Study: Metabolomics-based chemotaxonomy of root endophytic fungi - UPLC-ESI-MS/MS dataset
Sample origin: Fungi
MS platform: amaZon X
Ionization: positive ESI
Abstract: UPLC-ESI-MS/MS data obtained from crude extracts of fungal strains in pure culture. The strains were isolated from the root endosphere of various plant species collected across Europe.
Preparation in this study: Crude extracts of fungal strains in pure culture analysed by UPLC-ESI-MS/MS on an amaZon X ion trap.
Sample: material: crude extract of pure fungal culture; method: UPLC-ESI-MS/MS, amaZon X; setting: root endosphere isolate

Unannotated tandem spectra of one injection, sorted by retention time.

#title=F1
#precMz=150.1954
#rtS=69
MZ=147.9283 I=4428
MZ=130.9596 I=9999
MZ=129.9909 I=4074

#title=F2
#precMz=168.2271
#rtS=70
MZ=164.8969 I=1438
MZ=151.0841 I=5341
MZ=150.1244 I=9999
MZ=148.1485 I=3049
MZ=135.9905 I=4057
MZ=130.0819 I=1411
MZ=123.9907 I=2185
MZ=109.9904 I=7153
MZ=108.9256 I=763

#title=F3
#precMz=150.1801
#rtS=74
MZ=148.0159 I=1780
MZ=130.9406 I=9999
MZ=129.9841 I=2760
MZ=127.7718 I=4096

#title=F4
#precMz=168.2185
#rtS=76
MZ=165.9591 I=9955
MZ=150.0539 I=9999
MZ=149.1717 I=2668
MZ=143.9688 I=280
MZ=138.0522 I=1509
MZ=121.0474 I=1349
MZ=108.9586 I=4472

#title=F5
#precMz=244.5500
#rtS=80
MZ=226.0531 I=929
MZ=225.0129 I=9999
MZ=217.0138 I=751
MZ=215.1304 I=1649
MZ=207.0352 I=3977
MZ=186.2071 I=2136
MZ=184.0345 I=1120
MZ=183.0206 I=8012
MZ=179.0042 I=543
MZ=120.0749 I=1318

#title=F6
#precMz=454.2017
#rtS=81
MZ=431.4884 I=1804
MZ=418.1972 I=1656
MZ=407.1448 I=1832
MZ=391.0471 I=5751
MZ=356.1126 I=3618
MZ=338.1804 I=1767
MZ=332.2140 I=1772
MZ=288.9373 I=4128
MZ=287.1263 I=1660
MZ=287.0021 I=9999

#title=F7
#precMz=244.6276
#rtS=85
MZ=226.0343 I=1758
MZ=225.0141 I=9999
MZ=217.0953 I=1272
MZ=215.1534 I=3227
MZ=207.0172 I=4370
MZ=186.2388 I=3938
MZ=184.0442 I=1159
MZ=182.9988 I=8461
MZ=141.0131 I=1169
MZ=120.0838 I=2805

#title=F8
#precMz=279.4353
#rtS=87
MZ=265.0806 I=1639
MZ=264.0293 I=9999
MZ=261.1699 I=1139
MZ=243.0770 I=2176
MZ=208.0009 I=2252
MZ=179.1088 I=1053
MZ=177.0951 I=806
MZ=171.0972 I=3933
MZ=170.1244 I=1110
MZ=157.0517 I=5781

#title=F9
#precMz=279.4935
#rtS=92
MZ=265.1064 I=1444
MZ=264.0389 I=9999
MZ=245.2299 I=1703
MZ=243.0329 I=1263
MZ=236.1182 I=904
MZ=209.1291 I=741
MZ=208.0811 I=1798
MZ=171.0794 I=5488
MZ=157.0310 I=6777
MZ=149.0802 I=749

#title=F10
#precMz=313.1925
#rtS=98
MZ=296.1317 I=9999
MZ=295.1128 I=3474
MZ=294.0439 I=3862
MZ=293.1741 I=4646
MZ=284.0220 I=4121
MZ=239.2412 I=6035
MZ=219.0561 I=4211
MZ=172.1848 I=2798
MZ=123.1542 I=2868
MZ=111.1115 I=2820

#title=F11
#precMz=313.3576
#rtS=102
MZ=311.3125 I=7382
MZ=297.1260 I=5561
MZ=296.1138 I=9999
MZ=295.2108 I=5200
MZ=291.1543 I=5136
MZ=278.1210 I=8046
MZ=264.9275 I=5405
MZ=257.0223 I=5903
MZ=237.1892 I=5439
MZ=151.1332 I=6450

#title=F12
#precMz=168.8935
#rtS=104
MZ=150.9899 I=901
MZ=150.1145 I=657
MZ=149.0772 I=6113
MZ=125.0501 I=1387
MZ=111.0846 I=1493
MZ=107.0951 I=9999

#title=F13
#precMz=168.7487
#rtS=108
MZ=150.1778 I=2234
MZ=149.1260 I=4238
MZ=144.0877 I=517
MZ=143.8968 I=511
MZ=121.0839 I=950
MZ=107.1038 I=9999

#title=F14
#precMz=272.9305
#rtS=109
MZ=256.1035 I=4492
MZ=255.1353 I=3237
MZ=253.0617 I=405
MZ=245.0767 I=413
MZ=228.0922 I=522
MZ=216.1425 I=334
MZ=213.1406 I=602
MZ=161.0292 I=574
MZ=144.0818 I=9999
MZ=143.0695 I=2093

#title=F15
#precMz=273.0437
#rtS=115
MZ=256.9817 I=578
MZ=256.1099 I=3847
MZ=255.0938 I=3964
MZ=245.1015 I=458
MZ=228.0040 I=372
MZ=161.1021 I=383
MZ=145.0294 I=437
MZ=144.0668 I=9999
MZ=143.1232 I=1859
MZ=118.0402 I=415

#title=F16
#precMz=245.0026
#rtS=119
MZ=227.0592 I=3610
MZ=217.0752 I=9765
MZ=216.1035 I=2558
MZ=215.0954 I=7992
MZ=201.0811 I=2729
MZ=199.1139 I=2477
MZ=187.1956 I=2551
MZ=186.2152 I=8319
MZ=167.0200 I=2372
MZ=120.1172 I=9999

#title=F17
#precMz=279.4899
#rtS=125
MZ=264.0396 I=9999
MZ=263.2225 I=1661
MZ=261.1257 I=2264
MZ=243.0683 I=1720
MZ=208.0250 I=4133
MZ=205.0104 I=1966
MZ=171.0651 I=4492
MZ=167.0150 I=2304
MZ=158.0645 I=2427
MZ=157.0769 I=5995

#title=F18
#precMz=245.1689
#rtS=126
MZ=227.1215 I=1799
MZ=226.8919 I=1248
MZ=225.0110 I=3078
MZ=217.0855 I=5585
MZ=215.0852 I=6166
MZ=201.1036 I=3366
MZ=186.2406 I=9999
MZ=182.9808 I=1226
MZ=120.0681 I=9784
MZ=102.1189 I=2654

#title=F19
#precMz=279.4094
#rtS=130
MZ=264.0656 I=9999
MZ=243.1175 I=2722
MZ=235.9950 I=1176
MZ=208.0784 I=2683
MZ=207.0246 I=1102
MZ=177.0956 I=1479
MZ=171.0543 I=4250
MZ=170.1225 I=3950
MZ=157.1114 I=8046
MZ=135.1380 I=1297

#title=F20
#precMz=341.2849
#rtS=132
MZ=339.7410 I=5912
MZ=323.1552 I=7265
MZ=322.2478 I=9999
MZ=294.0241 I=4973
MZ=282.2352 I=8266
MZ=281.1057 I=5825
MZ=267.9737 I=7289
MZ=201.0812 I=6430
MZ=176.8998 I=6196
MZ=123.1496 I=9979

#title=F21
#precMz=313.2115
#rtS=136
MZ=295.1563 I=9999
MZ=294.6803 I=4570
MZ=293.1198 I=5165
MZ=259.1078 I=7392
MZ=257.2761 I=4731
MZ=253.9691 I=4875
MZ=251.9198 I=5034
MZ=239.1761 I=4338
MZ=163.1516 I=4797
MZ=109.0551 I=4809

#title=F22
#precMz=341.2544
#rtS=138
MZ=327.0657 I=5048
MZ=324.0728 I=9999
MZ=323.1650 I=6254
MZ=322.2259 I=5502
MZ=305.2073 I=6659
MZ=282.1999 I=8725
MZ=266.2541 I=4577
MZ=265.2401 I=4174
MZ=137.1120 I=5688
MZ=130.9930 I=4209

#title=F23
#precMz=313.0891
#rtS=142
MZ=295.1069 I=9999
MZ=293.9207 I=7372
MZ=293.0847 I=4113
MZ=283.9870 I=6401
MZ=257.1660 I=3977
MZ=237.2087 I=5590
MZ=187.1190 I=4235
MZ=144.9898 I=5019
MZ=135.1031 I=7070
MZ=109.0888 I=4968

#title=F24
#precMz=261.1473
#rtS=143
MZ=258.0867 I=4816
MZ=243.0121 I=5263
MZ=242.0177 I=8881
MZ=240.9169 I=5097
MZ=233.1510 I=8407
MZ=232.9118 I=4170
MZ=231.0523 I=4025
MZ=217.1616 I=2795
MZ=215.1131 I=3374
MZ=136.0696 I=9999

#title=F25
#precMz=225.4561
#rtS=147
MZ=207.0063 I=3884
MZ=201.9389 I=2247
MZ=201.1797 I=2405
MZ=200.9195 I=4626
MZ=182.0314 I=9999
MZ=176.9571 I=2641
MZ=164.9899 I=4023
MZ=151.1094 I=2190
MZ=135.0219 I=2191
MZ=123.1283 I=2285

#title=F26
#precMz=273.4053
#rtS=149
MZ=257.1848 I=657
MZ=256.0599 I=3488
MZ=255.1667 I=2333
MZ=250.7827 I=270
MZ=245.0945 I=368
MZ=227.9413 I=366
MZ=146.9908 I=265
MZ=145.0688 I=984
MZ=144.0535 I=9999
MZ=143.0552 I=1842

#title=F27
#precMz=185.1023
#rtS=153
MZ=168.9854 I=250
MZ=167.0875 I=9999
MZ=160.9893 I=921
MZ=159.9177 I=4209
MZ=142.8779 I=2627
MZ=142.0408 I=1334
MZ=141.8256 I=1799
MZ=141.0220 I=3938
MZ=140.0213 I=997
MZ=113.9516 I=5380

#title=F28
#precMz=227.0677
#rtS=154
MZ=209.0054 I=9999
MZ=195.0395 I=352
MZ=177.0212 I=619
MZ=166.9934 I=1236
MZ=165.0630 I=1052
MZ=163.0223 I=1943
MZ=151.0275 I=454
MZ=141.0614 I=330
MZ=135.1021 I=448
MZ=131.0244 I=474

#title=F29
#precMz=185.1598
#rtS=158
MZ=167.0243 I=9999
MZ=160.0037 I=2331
MZ=155.1780 I=1457
MZ=141.8735 I=435
MZ=141.0195 I=1997
MZ=124.0843 I=1286
MZ=123.0219 I=1880
MZ=114.0840 I=783

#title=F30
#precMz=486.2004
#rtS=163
MZ=469.0711 I=1091
MZ=467.9922 I=5292
MZ=423.0160 I=1600
MZ=381.0312 I=3432
MZ=380.0231 I=2160
MZ=379.0113 I=9999
MZ=378.0921 I=528
MZ=346.9983 I=1022
MZ=301.0541 I=498
MZ=259.9629 I=784

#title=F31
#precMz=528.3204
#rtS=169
MZ=509.9449 I=1691
MZ=483.9980 I=718
MZ=483.0473 I=864
MZ=470.9718 I=1448
MZ=469.9443 I=6318
MZ=467.0204 I=2229
MZ=466.0280 I=2239
MZ=465.0312 I=9999
MZ=464.1027 I=1203
MZ=347.1331 I=706

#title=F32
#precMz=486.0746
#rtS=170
MZ=469.0045 I=4670
MZ=467.9629 I=3986
MZ=467.2086 I=4431
MZ=441.0309 I=4338
MZ=424.0677 I=3349
MZ=423.0768 I=9999
MZ=422.1191 I=5390
MZ=379.0384 I=6376
MZ=370.9597 I=3569
MZ=346.9034 I=4055

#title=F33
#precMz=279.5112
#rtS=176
MZ=265.1323 I=1637
MZ=263.9988 I=9745
MZ=244.1231 I=1627
MZ=243.0622 I=2749
MZ=207.9514 I=1515
MZ=184.9786 I=1492
MZ=171.0488 I=3491
MZ=170.1161 I=1806
MZ=157.0586 I=9999
MZ=121.1512 I=2021

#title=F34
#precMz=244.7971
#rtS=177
MZ=225.0401 I=3071
MZ=217.1158 I=4580
MZ=215.0916 I=8105
MZ=201.1047 I=2108
MZ=199.1144 I=1699
MZ=186.1972 I=9999
MZ=182.9483 I=2644
MZ=172.0506 I=1332
MZ=144.0111 I=1185
MZ=120.0519 I=8319

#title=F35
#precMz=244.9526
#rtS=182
MZ=226.0753 I=1446
MZ=225.0834 I=3376
MZ=217.0591 I=7797
MZ=216.0230 I=1382
MZ=215.0685 I=5034
MZ=201.0942 I=1373
MZ=187.1595 I=1363
MZ=186.2071 I=9999
MZ=183.0655 I=1888
MZ=120.0749 I=8715

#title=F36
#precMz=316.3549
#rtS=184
MZ=302.1274 I=716
MZ=299.0550 I=459
MZ=255.0584 I=873
MZ=217.0695 I=553
MZ=209.0392 I=3408
MZ=184.1677 I=527
MZ=123.1636 I=2502
MZ=108.0778 I=774
MZ=103.1029 I=517
MZ=102.1029 I=9999

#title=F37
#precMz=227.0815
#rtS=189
MZ=224.8805 I=2016
MZ=209.8398 I=3288
MZ=209.0616 I=9999
MZ=184.0122 I=2766
MZ=168.8896 I=3056
MZ=166.9050 I=3325
MZ=165.0829 I=2123
MZ=163.0220 I=2851
MZ=149.0212 I=2062
MZ=128.1155 I=2423

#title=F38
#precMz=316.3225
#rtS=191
MZ=299.1375 I=776
MZ=297.1918 I=1876
MZ=288.7717 I=662
MZ=256.2026 I=995
MZ=210.0590 I=881
MZ=209.0383 I=9999
MZ=166.9563 I=962
MZ=123.1527 I=742
MZ=108.0776 I=4326
MZ=102.1042 I=3635

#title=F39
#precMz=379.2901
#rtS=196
MZ=362.0402 I=6113
MZ=360.8971 I=4323
MZ=360.4045 I=4011
MZ=359.9310 I=5146
MZ=334.1543 I=9999
MZ=317.9537 I=6616
MZ=316.0362 I=4919
MZ=311.1902 I=4245
MZ=260.0598 I=6025
MZ=227.2333 I=4411

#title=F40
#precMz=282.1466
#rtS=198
MZ=265.1857 I=6196
MZ=263.1284 I=1214
MZ=247.2469 I=9999
MZ=245.1674 I=1185
MZ=163.0856 I=1290
MZ=151.1532 I=1188
MZ=149.0863 I=1341
MZ=135.1778 I=2146
MZ=121.1049 I=1268
MZ=109.0783 I=1191

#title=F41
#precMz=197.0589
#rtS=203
MZ=186.8969 I=7636
MZ=179.0218 I=1499
MZ=177.0406 I=3044
MZ=172.8338 I=1490
MZ=154.9377 I=9999
MZ=153.0219 I=2844
MZ=150.9678 I=6157
MZ=137.0012 I=4111
MZ=135.9904 I=3266
MZ=132.9905 I=3923

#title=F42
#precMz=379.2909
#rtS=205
MZ=362.1384 I=4121
MZ=361.2577 I=8324
MZ=351.9606 I=4533
MZ=337.1301 I=5454
MZ=336.1026 I=9999
MZ=333.8345 I=4987
MZ=318.0108 I=4204
MZ=315.0855 I=7924
MZ=301.0537 I=7323
MZ=183.0515 I=5610

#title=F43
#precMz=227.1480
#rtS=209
MZ=209.1662 I=3603
MZ=208.9669 I=6581
MZ=208.0484 I=3847
MZ=206.9435 I=3359
MZ=190.9878 I=9999
MZ=185.9675 I=4377
MZ=176.9678 I=4563
MZ=169.0204 I=3459
MZ=165.0700 I=3952
MZ=151.0837 I=4438

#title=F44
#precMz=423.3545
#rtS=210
MZ=405.0871 I=6035
MZ=404.2182 I=3254
MZ=403.9155 I=2922
MZ=393.1335 I=3449
MZ=382.1039 I=9999
MZ=380.1854 I=3786
MZ=379.1313 I=6996
MZ=348.1290 I=3545
MZ=239.0773 I=3886
MZ=197.0752 I=5380

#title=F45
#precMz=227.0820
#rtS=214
MZ=209.0653 I=8036
MZ=208.0601 I=848
MZ=207.1694 I=1083
MZ=191.0573 I=770
MZ=183.0397 I=9999
MZ=164.9999 I=1120
MZ=158.9285 I=903
MZ=155.0304 I=856
MZ=151.0359 I=1172
MZ=139.0931 I=767

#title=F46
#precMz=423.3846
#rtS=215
MZ=406.1934 I=6142
MZ=405.0615 I=5200
MZ=404.3752 I=9218
MZ=403.9659 I=7885
MZ=379.1826 I=9999
MZ=363.7719 I=5048
MZ=359.0818 I=5434
MZ=335.0688 I=4917
MZ=309.0385 I=4621
MZ=294.0809 I=4382

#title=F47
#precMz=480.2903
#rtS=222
MZ=464.0235 I=738
MZ=463.0071 I=1931
MZ=457.5441 I=833
MZ=436.0235 I=526
MZ=423.7421 I=870
MZ=367.0201 I=4238
MZ=228.1335 I=1661
MZ=227.0480 I=9999
MZ=208.9951 I=2224
MZ=183.1249 I=713

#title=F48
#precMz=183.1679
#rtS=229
MZ=166.9771 I=516
MZ=165.1305 I=2820
MZ=154.9004 I=685
MZ=151.1064 I=1544
MZ=149.0666 I=9999
MZ=147.1118 I=491
MZ=139.0515 I=435
MZ=123.0277 I=3142
MZ=121.9294 I=1009
MZ=121.0457 I=1588

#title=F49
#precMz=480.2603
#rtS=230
MZ=462.9938 I=2212
MZ=445.2022 I=1338
MZ=435.9119 I=991
MZ=367.0424 I=1737
MZ=253.9786 I=1421
MZ=251.9351 I=1937
MZ=228.0510 I=1999
MZ=227.0524 I=9999
MZ=209.0639 I=3623
MZ=183.0178 I=1669

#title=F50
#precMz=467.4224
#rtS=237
MZ=448.1876 I=3989
MZ=424.1770 I=1100
MZ=423.1359 I=9999
MZ=405.3382 I=1142
MZ=386.3655 I=1054
MZ=379.1573 I=2612
MZ=372.0841 I=868
MZ=307.1468 I=1405
MZ=304.8979 I=1456
MZ=242.0734 I=1460

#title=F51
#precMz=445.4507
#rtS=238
MZ=401.1915 I=5825
MZ=357.1443 I=7778
MZ=295.1021 I=3747
MZ=251.1083 I=4721
MZ=239.1239 I=4270
MZ=215.1201 I=3625
MZ=189.0414 I=4336
MZ=177.0840 I=7182
MZ=145.0815 I=5063
MZ=133.0746 I=9999

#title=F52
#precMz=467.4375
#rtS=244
MZ=450.0264 I=3911
MZ=448.1560 I=4123
MZ=430.2406 I=2286
MZ=425.1697 I=3171
MZ=423.9917 I=2588
MZ=423.1294 I=9999
MZ=405.1353 I=2348
MZ=337.0218 I=2411
MZ=335.1238 I=4689
MZ=272.8658 I=2964

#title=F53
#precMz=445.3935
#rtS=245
MZ=401.2267 I=4763
MZ=357.1691 I=4780
MZ=339.0892 I=2759
MZ=295.1062 I=3715
MZ=251.0391 I=3728
MZ=239.0840 I=4580
MZ=195.0687 I=3401
MZ=177.0462 I=5532
MZ=145.0856 I=3872
MZ=133.0805 I=9999

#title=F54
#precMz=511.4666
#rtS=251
MZ=483.6656 I=1659
MZ=467.2661 I=9999
MZ=462.0842 I=3342
MZ=449.9911 I=1593
MZ=446.7283 I=1554
MZ=423.1259 I=1448
MZ=379.1779 I=1532
MZ=361.0794 I=4199
MZ=349.1163 I=1717
MZ=212.9906 I=3469

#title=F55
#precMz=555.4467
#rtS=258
MZ=537.3120 I=1097
MZ=512.2595 I=1055
MZ=511.1578 I=9999
MZ=491.1752 I=976
MZ=467.1799 I=3916
MZ=449.1059 I=1743
MZ=424.0843 I=1000
MZ=405.1799 I=720
MZ=379.0565 I=3476
MZ=346.0254 I=737

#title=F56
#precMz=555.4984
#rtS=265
MZ=537.5703 I=1577
MZ=511.2551 I=9999
MZ=493.0841 I=3274
MZ=492.0064 I=2168
MZ=491.0049 I=3855
MZ=464.9386 I=2539
MZ=398.9909 I=2071
MZ=376.9904 I=1843
MZ=262.9593 I=1686
MZ=243.0531 I=1645

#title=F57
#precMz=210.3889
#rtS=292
MZ=191.0495 I=9999
MZ=177.0254 I=2517
MZ=166.9912 I=849
MZ=165.0599 I=1503
MZ=163.0273 I=2486
MZ=158.9673 I=1700
MZ=149.0235 I=1283
MZ=135.0787 I=2356
MZ=133.0698 I=1345
MZ=123.0418 I=2270

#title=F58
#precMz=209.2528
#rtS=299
MZ=191.0246 I=9999
MZ=177.0131 I=947
MZ=164.9953 I=1459
MZ=163.0851 I=3344
MZ=159.0706 I=698
MZ=148.9876 I=782
MZ=134.9706 I=1207
MZ=133.0295 I=626
MZ=123.1239 I=3444
MZ=105.0402 I=812

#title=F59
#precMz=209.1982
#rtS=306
MZ=191.0559 I=9999
MZ=177.0166 I=1971
MZ=165.0304 I=1344
MZ=162.9429 I=1328
MZ=151.0714 I=2627
MZ=149.0338 I=1171
MZ=134.9860 I=2030
MZ=133.0902 I=1651
MZ=123.0494 I=3681
MZ=105.1069 I=1077

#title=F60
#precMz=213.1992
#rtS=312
MZ=195.1138 I=3659
MZ=193.9850 I=4033
MZ=193.0071 I=9999
MZ=175.0848 I=3347
MZ=167.0397 I=4309
MZ=161.0187 I=2479
MZ=150.9593 I=4008
MZ=141.0397 I=4826
MZ=136.9927 I=2578
MZ=125.0844 I=3405

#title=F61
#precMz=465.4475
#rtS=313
MZ=455.1073 I=7826
MZ=454.7291 I=9999
MZ=447.1650 I=6923
MZ=421.1287 I=6860
MZ=415.1513 I=6596
MZ=383.1940 I=7680
MZ=327.1292 I=6362
MZ=258.0808 I=6928
MZ=177.0628 I=9003
MZ=133.0771 I=9550

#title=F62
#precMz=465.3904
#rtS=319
MZ=455.1447 I=2350
MZ=454.6681 I=9999
MZ=447.1768 I=5966
MZ=446.1962 I=9848
MZ=428.0701 I=2328
MZ=421.0992 I=7529
MZ=420.0672 I=6908
MZ=406.0913 I=5595
MZ=335.0439 I=2519
MZ=327.1090 I=2412

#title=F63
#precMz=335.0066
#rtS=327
MZ=293.0226 I=1786
MZ=289.0552 I=455
MZ=196.0359 I=926
MZ=195.0067 I=9999
MZ=153.0262 I=2434
MZ=141.0488 I=1168

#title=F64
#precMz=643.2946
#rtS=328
MZ=643.2935 I=9999
MZ=625.1918 I=2854
MZ=624.1552 I=6386
MZ=599.2590 I=2020
MZ=597.8920 I=575
MZ=581.2005 I=920
MZ=579.0510 I=651
MZ=489.1596 I=1081
MZ=488.0807 I=1620
MZ=388.0090 I=868

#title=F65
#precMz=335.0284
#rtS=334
MZ=317.1693 I=1258
MZ=315.0402 I=1760
MZ=311.1351 I=1261
MZ=293.0129 I=2075
MZ=292.0322 I=1517
MZ=290.9792 I=1476
MZ=289.0704 I=2434
MZ=195.0517 I=9999
MZ=153.0618 I=2059
MZ=141.0123 I=1929

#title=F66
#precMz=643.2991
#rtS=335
MZ=641.4383 I=432
MZ=626.1124 I=527
MZ=625.1035 I=2202
MZ=624.1390 I=7338
MZ=623.1695 I=9999
MZ=599.2819 I=1080
MZ=581.3215 I=456
MZ=555.3458 I=385
MZ=489.1712 I=576
MZ=488.0771 I=1083

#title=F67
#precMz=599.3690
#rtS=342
MZ=583.0527 I=2543
MZ=581.1545 I=4326
MZ=580.9290 I=4261
MZ=580.1829 I=2708
MZ=579.9540 I=7745
MZ=566.1056 I=4161
MZ=556.2615 I=3985
MZ=555.2173 I=9999
MZ=535.0558 I=2681
MZ=511.2113 I=4935

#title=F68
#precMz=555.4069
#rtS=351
MZ=539.0599 I=1969
MZ=537.0972 I=4021
MZ=536.0383 I=3215
MZ=517.0598 I=2081
MZ=512.1624 I=2522
MZ=511.1472 I=9999
MZ=494.0386 I=1930
MZ=493.1842 I=2053
MZ=492.0569 I=2041
MZ=331.0430 I=3779

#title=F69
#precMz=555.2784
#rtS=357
MZ=538.1359 I=7172
MZ=537.1253 I=9516
MZ=536.3171 I=5478
MZ=512.2630 I=8393
MZ=511.3090 I=6840
MZ=511.0951 I=9999
MZ=509.9897 I=5317
MZ=490.9788 I=7006
MZ=399.1616 I=6450
MZ=356.9620 I=5356

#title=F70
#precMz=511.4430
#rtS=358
MZ=495.2424 I=7670
MZ=494.0567 I=4140
MZ=493.2056 I=4062
MZ=492.1904 I=9999
MZ=469.1274 I=3178
MZ=467.1279 I=6503
MZ=465.0761 I=3877
MZ=450.0664 I=4670
MZ=388.1787 I=2912
MZ=304.9975 I=3618

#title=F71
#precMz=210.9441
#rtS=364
MZ=193.0345 I=1741
MZ=191.0815 I=1777
MZ=178.0220 I=654
MZ=165.0410 I=871
MZ=148.9821 I=682
MZ=135.0802 I=991
MZ=133.0338 I=1277
MZ=125.0437 I=2583
MZ=123.0245 I=9999
MZ=105.0244 I=961

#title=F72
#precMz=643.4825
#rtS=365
MZ=626.1954 I=4480
MZ=625.2065 I=9999
MZ=624.0959 I=3546
MZ=599.2341 I=7635
MZ=537.2034 I=3110
MZ=488.1757 I=3809
MZ=462.1387 I=3170
MZ=434.0693 I=6256
MZ=433.0527 I=3540
MZ=432.1852 I=8620

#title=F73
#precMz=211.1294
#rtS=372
MZ=192.9550 I=3130
MZ=191.1212 I=658
MZ=190.9396 I=1222
MZ=165.0316 I=809
MZ=135.1236 I=822
MZ=134.8343 I=1468
MZ=133.0817 I=2411
MZ=124.9920 I=870
MZ=123.0509 I=9999
MZ=104.9534 I=908

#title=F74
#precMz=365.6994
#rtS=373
MZ=355.1704 I=1588
MZ=346.9586 I=1880
MZ=321.0732 I=1964
MZ=212.1281 I=1692
MZ=211.0792 I=9999
MZ=193.0249 I=2676
MZ=181.9610 I=3144
MZ=167.0379 I=2795
MZ=163.9812 I=5703
MZ=153.1105 I=2074

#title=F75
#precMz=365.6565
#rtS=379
MZ=355.1273 I=9999
MZ=354.0350 I=3010
MZ=348.9789 I=3244
MZ=347.9590 I=2754
MZ=347.1866 I=9745
MZ=346.2642 I=2871
MZ=322.9954 I=2978
MZ=320.0944 I=3027
MZ=211.0025 I=3623
MZ=182.0509 I=2995

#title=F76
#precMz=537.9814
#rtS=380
MZ=519.1416 I=5351
MZ=493.0341 I=3061
MZ=492.0132 I=2403
MZ=449.1122 I=2946
MZ=378.7370 I=3139
MZ=378.0820 I=3010
MZ=349.1644 I=2583
MZ=328.9868 I=2364
MZ=328.0105 I=9999
MZ=326.0555 I=2588

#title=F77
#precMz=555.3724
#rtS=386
MZ=539.1918 I=6742
MZ=538.7603 I=6493
MZ=537.1673 I=9999
MZ=511.1595 I=9355
MZ=507.3182 I=7099
MZ=493.2489 I=6259
MZ=493.0215 I=7548
MZ=491.1682 I=3886
MZ=482.2702 I=3867
MZ=467.1318 I=6591

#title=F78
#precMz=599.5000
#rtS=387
MZ=581.3601 I=2317
MZ=581.0914 I=3133
MZ=580.1331 I=4090
MZ=556.1984 I=2290
MZ=555.2225 I=9999
MZ=538.2629 I=4732
MZ=537.2841 I=6196
MZ=536.0087 I=2233
MZ=521.8068 I=2102
MZ=387.8984 I=2192

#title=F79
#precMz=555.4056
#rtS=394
MZ=539.1046 I=3420
MZ=538.1983 I=5356
MZ=537.2364 I=8637
MZ=536.3497 I=3252
MZ=536.0978 I=6030
MZ=513.1481 I=3193
MZ=511.2234 I=9999
MZ=494.0326 I=4091
MZ=493.1720 I=6547
MZ=346.0825 I=5751

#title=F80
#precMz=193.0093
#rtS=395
MZ=173.0398 I=9999
MZ=170.0403 I=2013
MZ=168.9281 I=1133
MZ=149.8624 I=1398
MZ=135.9587 I=1226
MZ=135.0826 I=857
MZ=133.0679 I=2524
MZ=123.1156 I=1824
MZ=118.0785 I=901
MZ=107.1145 I=1615

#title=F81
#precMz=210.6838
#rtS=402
MZ=191.0615 I=9999
MZ=181.0800 I=1665
MZ=177.0165 I=2127
MZ=167.0958 I=1930
MZ=163.0251 I=1595
MZ=149.9591 I=1561
MZ=134.9713 I=1695
MZ=133.0347 I=2795
MZ=125.1038 I=4689
MZ=123.0412 I=8344

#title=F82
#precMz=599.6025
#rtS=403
MZ=581.1188 I=4893
MZ=580.2891 I=2109
MZ=580.0942 I=3297
MZ=556.1598 I=2334
MZ=555.2627 I=7130
MZ=552.1408 I=3220
MZ=537.2079 I=1973
MZ=449.1907 I=1943
MZ=349.9240 I=9999
MZ=347.0029 I=6858

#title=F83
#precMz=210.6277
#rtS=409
MZ=191.0447 I=9999
MZ=181.0529 I=1553
MZ=177.0191 I=1846
MZ=165.0565 I=1581
MZ=163.1263 I=2427
MZ=148.9791 I=2424
MZ=147.0299 I=1400
MZ=135.1143 I=2103
MZ=123.0855 I=1463
MZ=113.1157 I=1612

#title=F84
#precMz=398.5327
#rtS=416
MZ=388.1344 I=9999
MZ=380.1359 I=2359
MZ=355.1199 I=4421
MZ=354.2354 I=2176
MZ=352.1292 I=3711
MZ=338.0532 I=2029
MZ=327.2625 I=4948
MZ=315.0854 I=2143
MZ=255.1670 I=1944
MZ=126.1080 I=3425

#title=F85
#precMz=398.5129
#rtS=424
MZ=389.0789 I=1640
MZ=388.1608 I=9999
MZ=382.1346 I=3337
MZ=381.0553 I=1831
MZ=380.3327 I=2013
MZ=380.1093 I=2383
MZ=379.1619 I=2885
MZ=357.0912 I=2439
MZ=353.1065 I=2661
MZ=337.0925 I=1533

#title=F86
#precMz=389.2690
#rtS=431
MZ=348.1040 I=377
MZ=347.0994 I=1474
MZ=250.0790 I=1304
MZ=249.0488 I=9999
MZ=208.1244 I=310
MZ=207.0938 I=1339

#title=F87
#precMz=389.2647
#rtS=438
MZ=348.0439 I=212
MZ=347.1003 I=1666
MZ=250.0884 I=1132
MZ=249.0531 I=9999
MZ=208.0239 I=245
MZ=207.0692 I=2145
MZ=164.9690 I=250

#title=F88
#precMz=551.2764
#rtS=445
MZ=535.3281 I=994
MZ=534.2855 I=3188
MZ=533.2897 I=9999
MZ=532.3840 I=1793
MZ=531.3231 I=5073
MZ=503.3088 I=1747
MZ=502.4218 I=1189
MZ=501.3556 I=2203
MZ=485.4441 I=792
MZ=261.0735 I=838

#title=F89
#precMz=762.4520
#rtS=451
MZ=544.0704 I=3547
MZ=527.0198 I=3134
MZ=526.0706 I=4428
MZ=513.2711 I=2035
MZ=511.0668 I=5380
MZ=495.0031 I=1848
MZ=494.0231 I=7524
MZ=474.0475 I=2888
MZ=456.0269 I=2268
MZ=455.0576 I=9999

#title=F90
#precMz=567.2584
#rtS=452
MZ=545.6575 I=1138
MZ=545.2306 I=607
MZ=544.9979 I=2883
MZ=544.6823 I=1166
MZ=544.3973 I=1009
MZ=544.0574 I=9999
MZ=511.0455 I=657
MZ=485.0509 I=765
MZ=484.0263 I=2641
MZ=483.0450 I=7275

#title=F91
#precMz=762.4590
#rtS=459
MZ=745.2129 I=4699
MZ=744.2646 I=7372
MZ=742.3929 I=6616
MZ=707.4402 I=5131
MZ=700.2579 I=8559
MZ=654.4551 I=5053
MZ=526.1304 I=5522
MZ=494.0680 I=9999
MZ=455.1440 I=4987
MZ=454.9226 I=5170

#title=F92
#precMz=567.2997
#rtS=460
MZ=550.3430 I=2199
MZ=549.2996 I=3972
MZ=548.1398 I=1479
MZ=547.3683 I=2228
MZ=545.0728 I=1874
MZ=544.7163 I=1037
MZ=544.0376 I=9999
MZ=511.0849 I=1163
MZ=484.0629 I=3462
MZ=483.0328 I=6196

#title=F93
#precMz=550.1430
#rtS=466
MZ=534.2791 I=2198
MZ=533.2869 I=9999
MZ=532.3137 I=2446
MZ=531.3214 I=7245
MZ=516.3516 I=432
MZ=515.3706 I=1043
MZ=503.3123 I=729
MZ=497.3824 I=562
MZ=486.3518 I=429
MZ=485.3590 I=1872

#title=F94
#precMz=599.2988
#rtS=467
MZ=583.1615 I=2527
MZ=581.2639 I=4457
MZ=578.9310 I=3100
MZ=555.2112 I=9999
MZ=552.9792 I=1959
MZ=538.1296 I=2440
MZ=537.2031 I=2051
MZ=500.1132 I=2564
MZ=468.2861 I=2245
MZ=419.1496 I=1999

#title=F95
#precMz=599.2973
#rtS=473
MZ=580.9845 I=3353
MZ=580.2472 I=5998
MZ=579.3909 I=8613
MZ=556.1837 I=3934
MZ=555.3202 I=9999
MZ=537.2025 I=3606
MZ=512.2349 I=3618
MZ=493.1753 I=4864
MZ=467.2035 I=3297
MZ=445.2385 I=2984

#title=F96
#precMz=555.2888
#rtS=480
MZ=537.2726 I=2163
MZ=536.3262 I=3120
MZ=535.3479 I=9184
MZ=511.1454 I=2241
MZ=506.3278 I=3105
MZ=505.3499 I=9999
MZ=504.3593 I=2090
MZ=503.2728 I=2571
MZ=493.0585 I=1523
MZ=487.2517 I=1954

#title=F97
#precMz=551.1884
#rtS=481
MZ=534.2761 I=1819
MZ=533.3271 I=6020
MZ=531.3328 I=853
MZ=515.3004 I=491
MZ=505.3632 I=648
MZ=504.3421 I=3257
MZ=503.3538 I=9999
MZ=501.3459 I=481
MZ=261.1273 I=794
MZ=215.1035 I=677

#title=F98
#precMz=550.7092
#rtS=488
MZ=534.2262 I=1006
MZ=533.2626 I=4494
MZ=532.1419 I=851
MZ=531.2225 I=3327
MZ=504.4133 I=915
MZ=503.2816 I=1088
MZ=501.3516 I=2966
MZ=489.0753 I=715
MZ=488.1021 I=3991
MZ=487.0861 I=9999

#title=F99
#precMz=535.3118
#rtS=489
MZ=519.3545 I=991
MZ=518.3092 I=3967
MZ=517.3651 I=9999
MZ=516.2822 I=2436
MZ=515.3041 I=1782
MZ=500.3454 I=1340
MZ=499.3448 I=3410
MZ=487.2261 I=546
MZ=455.3103 I=582
MZ=189.0856 I=1067

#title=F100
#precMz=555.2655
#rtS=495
MZ=538.3390 I=4299
MZ=537.3833 I=4304
MZ=536.3510 I=8710
MZ=535.5896 I=6225
MZ=535.3169 I=9999
MZ=511.2065 I=8861
MZ=510.9937 I=3720
MZ=509.3366 I=3215
MZ=482.7719 I=3593
MZ=425.1622 I=4472
